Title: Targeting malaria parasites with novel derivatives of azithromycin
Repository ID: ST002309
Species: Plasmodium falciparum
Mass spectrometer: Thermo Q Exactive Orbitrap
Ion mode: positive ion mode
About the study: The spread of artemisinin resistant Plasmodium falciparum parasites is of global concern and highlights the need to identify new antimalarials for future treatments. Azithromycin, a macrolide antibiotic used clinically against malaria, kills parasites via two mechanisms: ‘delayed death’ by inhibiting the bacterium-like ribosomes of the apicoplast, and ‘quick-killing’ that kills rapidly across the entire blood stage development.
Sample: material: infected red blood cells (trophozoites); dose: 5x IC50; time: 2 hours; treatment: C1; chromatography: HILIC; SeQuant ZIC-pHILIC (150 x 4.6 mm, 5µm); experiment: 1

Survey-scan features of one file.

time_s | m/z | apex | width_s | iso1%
555 | 298.151 | 2.9e5 | 14 | 14
557 | 255.145 | 5.4e5 | 33 | 15
560 | 800.811 | 2.9e5 | 160 | -
568 | 343.197 | 1.0e6 | 22 | 18
568 | 212.121 | 3.9e5 | 15 | 22
569 | 225.098 | 4.2e5 | 19 | 10
575 | 349.264 | 2.8e5 | 52 | -
581 | 200.097 | 2.8e5 | 15 | -
584 | 417.198 | 2.7e6 | 18 | 19
584 | 166.086 | 1.5e6 | 15 | 14
584 | 120.081 | 2.2e5 | 15 | 10
588 | 446.845 | 3.4e5 | 130 | -
588 | 319.140 | 3.4e5 | 22 | -
589 | 560.739 | 3.0e5 | 18 | 57
590 | 610.865 | 2.3e5 | 88 | -
592 | 137.046 | 4.2e6 | 12 | 7
592 | 159.028 | 1.4e6 | 13 | 7
595 | 252.928 | 3.8e5 | 96 | -
595 | 402.882 | 3.0e5 | 113 | -
595 | 548.866 | 2.9e5 | 142 | -
596 | 329.181 | 4.8e5 | 18 | 23
599 | 694.847 | 2.2e5 | 101 | -
601 | 380.900 | 5.5e5 | 89 | -
601 | 464.883 | 2.8e5 | 105 | -
602 | 526.884 | 5.3e5 | 114 | -
602 | 239.147 | 2.5e5 | 9 | -
607 | 212.936 | 3.0e5 | 79 | -
607 | 239.153 | 2.8e5 | 13 | -
609 | 340.881 | 6.7e5 | 107 | -
609 | 239.059 | 5.3e5 | 9 | -
609 | 380.874 | 3.6e5 | 96 | -
609 | 130.050 | 3.4e5 | 17 | -
610 | 632.847 | 3.2e5 | 167 | -
612 | 239.126 | 3.0e5 | 5 | -
614 | 362.241 | 4.1e5 | 51 | -
616 | 440.250 | 2.5e6 | 22 | 22
617 | 274.934 | 2.4e5 | 74 | -
618 | 132.102 | 2.0e6 | 14 | 8
619 | 86.096 | 2.1e5 | 14 | -
622 | 239.151 | 1.4e6 | 7 | -
